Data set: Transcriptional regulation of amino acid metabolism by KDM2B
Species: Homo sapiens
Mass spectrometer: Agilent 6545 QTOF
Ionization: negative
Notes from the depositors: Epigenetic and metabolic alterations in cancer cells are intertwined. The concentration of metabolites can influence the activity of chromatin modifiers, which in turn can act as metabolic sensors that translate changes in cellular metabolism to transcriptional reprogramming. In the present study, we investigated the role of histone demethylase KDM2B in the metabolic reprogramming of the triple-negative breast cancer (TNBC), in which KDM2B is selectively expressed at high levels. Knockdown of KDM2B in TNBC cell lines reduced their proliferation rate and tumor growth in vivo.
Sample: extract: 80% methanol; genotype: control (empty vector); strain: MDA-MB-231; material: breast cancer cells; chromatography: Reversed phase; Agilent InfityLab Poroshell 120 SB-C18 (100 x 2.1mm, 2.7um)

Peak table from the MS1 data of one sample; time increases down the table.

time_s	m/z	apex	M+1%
240	205.8391	4.2e4	-
242	219.0769	1.0e5	-
242	331.1775	3.8e4	19
243	199.8043	3.6e5	-
243	235.9259	7.1e4	-
243	207.8361	4.4e4	-
244	287.0882	1.4e5	-
244	264.0550	8.3e4	-
244	241.0824	4.9e4	-
244	277.0596	4.2e4	-
244	99.0073	5.2e4	-
244	253.0961	4.0e4	-
245	263.0708	1.3e5	-
245	587.2694	5.2e4	24
245	470.2259	4.9e4	22
245	334.0778	4.3e4	-
245	566.1245	3.8e4	27
246	147.0096	1.2e5	-
246	330.1676	4.0e4	-
246	179.0341	2.7e5	10
246	187.1080	1.1e5	-
246	280.1071	6.2e4	-
247	293.1149	2.3e5	17
247	231.1349	5.3e4	-
247	454.0909	3.8e4	20
247	541.1610	1.7e5	23
247	306.0763	1.3e5	-
247	107.0488	4.1e4	-
249	173.0448	3.7e5	-
249	279.1347	2.9e5	-
249	143.0701	2.3e5	-
249	259.1302	2.1e5	12
249	362.1010	9.6e4	17
249	236.0922	7.8e4	-
249	321.0761	3.9e4	-
249	317.0985	1.5e5	12
250	276.1455	2.9e5	12
250	188.0920	1.1e5	-
250	305.0447	6.9e4	-
250	266.1162	6.1e4	-
